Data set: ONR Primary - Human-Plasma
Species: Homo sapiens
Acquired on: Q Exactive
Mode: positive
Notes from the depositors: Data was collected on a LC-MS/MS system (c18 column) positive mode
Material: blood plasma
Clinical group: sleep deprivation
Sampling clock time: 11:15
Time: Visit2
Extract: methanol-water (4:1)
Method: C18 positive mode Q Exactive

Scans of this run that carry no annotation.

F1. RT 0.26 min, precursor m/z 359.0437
mzs: [359.043, 269.048, 199.990, 287.058, 204.024, 301.037, 62.982, 132.003, 255.032, 257.048, 134.019, 138.052, 315.053, 146.019]
intensities: [100, 54, 19, 17, 14, 13, 11, 11, 9, 8, 5, 5, 5, 4]

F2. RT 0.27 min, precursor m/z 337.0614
mzs: [337.061, 204.024, 132.003, 279.056, 203.076, 175.045, 138.052, 247.066, 217.056, 233.051, 221.087, 178.008, 146.019, 160.034]
intensities: [100, 30, 18, 16, 16, 9, 7, 7, 7, 7, 6, 6, 5, 4]

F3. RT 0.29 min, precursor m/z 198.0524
mzs: [198.052, 80.948, 82.945, 179.090, 138.052, 137.068, 153.063, 180.074, 162.064]
intensities: [100, 29, 15, 7, 6, 4, 3, 2, 1]

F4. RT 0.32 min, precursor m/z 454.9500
mzs: [396.990, 80.948, 418.982, 454.948, 96.922, 397.990]
intensities: [100, 37, 22, 9, 7, 6]

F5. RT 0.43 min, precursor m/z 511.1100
mzs: [331.045, 287.055, 243.065, 305.064, 349.053, 225.055, 305.353, 269.043, 239.071, 354.740, 286.334, 183.112]
intensities: [100, 42, 24, 10, 8, 7, 6, 6, 5, 5, 5, 5]

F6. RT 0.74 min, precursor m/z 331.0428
mzs: [287.055, 243.065, 225.055, 331.048, 56.965, 269.044, 305.065, 199.076, 261.076, 125.107, 231.065, 142.018, 217.086, 164.023]
intensities: [100, 78, 66, 62, 48, 44, 42, 20, 15, 12, 12, 12, 11, 10]

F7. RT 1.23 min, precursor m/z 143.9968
mzs: [84.960, 122.019, 120.023, 102.970, 97.008, 120.981]
intensities: [100, 48, 47, 27, 16, 11]

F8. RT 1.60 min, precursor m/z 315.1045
mzs: [315.105, 216.124, 159.064, 89.907, 295.882, 225.112, 129.973, 51.964, 156.953, 106.845, 54.054]
intensities: [100, 13, 10, 8, 8, 8, 8, 7, 7, 7, 6]

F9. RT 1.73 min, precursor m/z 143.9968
mzs: [84.960, 120.023, 122.019, 102.970, 97.008, 120.981]
intensities: [100, 47, 47, 26, 16, 9]

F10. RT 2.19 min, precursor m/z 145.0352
mzs: [122.019, 84.960, 97.008]
intensities: [100, 14, 12]

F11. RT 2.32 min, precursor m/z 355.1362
mzs: [355.136, 190.122, 191.126, 321.241]
intensities: [100, 39, 6, 6]

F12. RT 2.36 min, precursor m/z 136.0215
mzs: [136.021, 79.054, 110.976, 91.054, 76.933, 81.070, 94.065]
intensities: [100, 5, 3, 3, 3, 3, 2]

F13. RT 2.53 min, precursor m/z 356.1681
mzs: [356.169, 196.116, 53.958]
intensities: [100, 3, 3]

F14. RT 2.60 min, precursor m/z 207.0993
mzs: [84.960, 207.099, 143.997, 102.970, 125.986, 120.981, 149.060]
intensities: [100, 40, 39, 21, 10, 9, 4]

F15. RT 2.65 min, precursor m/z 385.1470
mzs: [385.147, 220.133, 193.860, 92.979, 172.176]
intensities: [100, 24, 6, 4, 4]

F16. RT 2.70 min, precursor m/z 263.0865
mzs: [263.086, 191.029, 135.039]
intensities: [100, 16, 10]

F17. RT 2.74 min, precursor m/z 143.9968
mzs: [84.960, 122.019, 120.023, 97.008, 102.970, 120.981, 102.013, 78.997, 60.958, 79.018, 88.023]
intensities: [100, 98, 75, 30, 23, 12, 6, 5, 5, 5, 5]

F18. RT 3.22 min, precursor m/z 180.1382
mzs: [56.965, 180.138, 116.002, 97.991, 134.012, 116.972, 139.988, 140.068, 152.023]
intensities: [100, 42, 41, 35, 25, 14, 5, 5, 4]

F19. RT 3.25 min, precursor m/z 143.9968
mzs: [122.019, 84.960, 120.024, 97.008, 102.970, 79.018, 120.981, 60.958, 88.023, 78.997, 121.966]
intensities: [100, 88, 60, 28, 22, 12, 11, 8, 6, 5, 4]

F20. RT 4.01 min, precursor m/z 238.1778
mzs: [238.178, 69.045, 120.902, 177.786, 76.996]
intensities: [100, 20, 3, 3, 2]

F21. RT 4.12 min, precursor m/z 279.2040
mzs: [80.948, 209.140, 246.185, 204.214]
intensities: [100, 16, 15, 12]

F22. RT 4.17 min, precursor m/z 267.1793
mzs: [267.178, 207.147, 83.021, 225.112, 204.174, 112.020, 81.069, 229.268, 54.070, 85.072, 62.918, 62.086]
intensities: [100, 24, 17, 8, 6, 5, 5, 4, 4, 4, 4, 3]

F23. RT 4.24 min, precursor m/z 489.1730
mzs: [443.141, 425.129, 172.943, 190.953, 195.959, 407.119, 444.146, 345.174, 426.133, 246.146, 253.996]
intensities: [100, 30, 30, 22, 10, 10, 9, 7, 6, 5, 5]

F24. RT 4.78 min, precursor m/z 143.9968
mzs: [122.019, 121.966, 84.960, 79.018, 88.023, 120.024, 102.970, 97.007, 62.929, 60.958, 56.965, 120.965, 103.955, 70.013]
intensities: [100, 95, 80, 74, 51, 42, 21, 19, 18, 15, 12, 10, 9, 8]

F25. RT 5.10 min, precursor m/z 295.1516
mzs: [295.151, 277.215, 151.156, 68.920]
intensities: [100, 8, 5, 5]

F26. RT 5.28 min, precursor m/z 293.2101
mzs: [160.060, 132.065, 293.210, 200.781]
intensities: [100, 49, 10, 5]

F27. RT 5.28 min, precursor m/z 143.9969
mzs: [121.966, 122.019, 84.960, 79.018, 88.023, 120.023, 102.970, 97.007, 62.929, 70.013, 56.965, 60.958, 103.956, 120.965]
intensities: [100, 85, 70, 69, 49, 26, 17, 17, 16, 12, 12, 12, 10, 9]

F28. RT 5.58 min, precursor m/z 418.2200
mzs: [119.085, 120.089, 121.092, 140.037]
intensities: [100, 71, 17, 6]

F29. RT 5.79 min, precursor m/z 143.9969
mzs: [121.966, 79.018, 88.023, 84.960, 122.019, 62.929, 120.023, 56.965, 70.013, 60.958, 103.955, 97.008, 102.970, 120.965]
intensities: [100, 94, 60, 46, 45, 19, 17, 14, 13, 11, 10, 10, 9, 7]

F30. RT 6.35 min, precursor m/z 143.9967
mzs: [79.018, 88.023, 121.966, 84.960, 70.013, 56.965, 122.019, 62.929, 102.970, 103.955, 120.965, 60.958]
intensities: [100, 68, 57, 14, 13, 12, 11, 9, 5, 5, 4, 4]

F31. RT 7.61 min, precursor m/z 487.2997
mzs: [375.172, 319.108, 263.046, 57.070, 451.304, 431.234, 376.173]
intensities: [100, 50, 38, 35, 23, 16, 15]

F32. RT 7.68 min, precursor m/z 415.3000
mzs: [376.318, 377.322, 119.086, 378.324]
intensities: [100, 60, 22, 12]

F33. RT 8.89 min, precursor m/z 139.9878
mzs: [116.972, 74.097, 57.935, 72.937, 98.961, 113.964, 139.988]
intensities: [100, 29, 17, 9, 6, 6, 4]

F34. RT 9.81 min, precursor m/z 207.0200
mzs: [115.964, 133.975, 184.001, 165.991, 116.972]
intensities: [100, 35, 10, 5, 4]

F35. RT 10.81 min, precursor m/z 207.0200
mzs: [115.964, 133.974, 184.002, 116.972, 165.991, 156.990]
intensities: [100, 34, 10, 6, 6, 4]

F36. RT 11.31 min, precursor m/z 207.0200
mzs: [115.964, 133.974, 184.001, 165.991, 156.991, 116.972]
intensities: [100, 37, 11, 7, 5, 5]

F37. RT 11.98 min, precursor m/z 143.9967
mzs: [79.018, 121.966, 84.960, 88.023, 122.019, 120.965, 56.965, 102.970, 62.929, 70.013, 60.958, 120.023, 103.955, 120.980]
intensities: [100, 96, 68, 65, 31, 25, 17, 16, 16, 12, 12, 9, 9, 8]

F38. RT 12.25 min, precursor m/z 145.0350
mzs: [122.019, 121.966, 84.960, 97.007, 62.929]
intensities: [100, 26, 11, 10, 5]
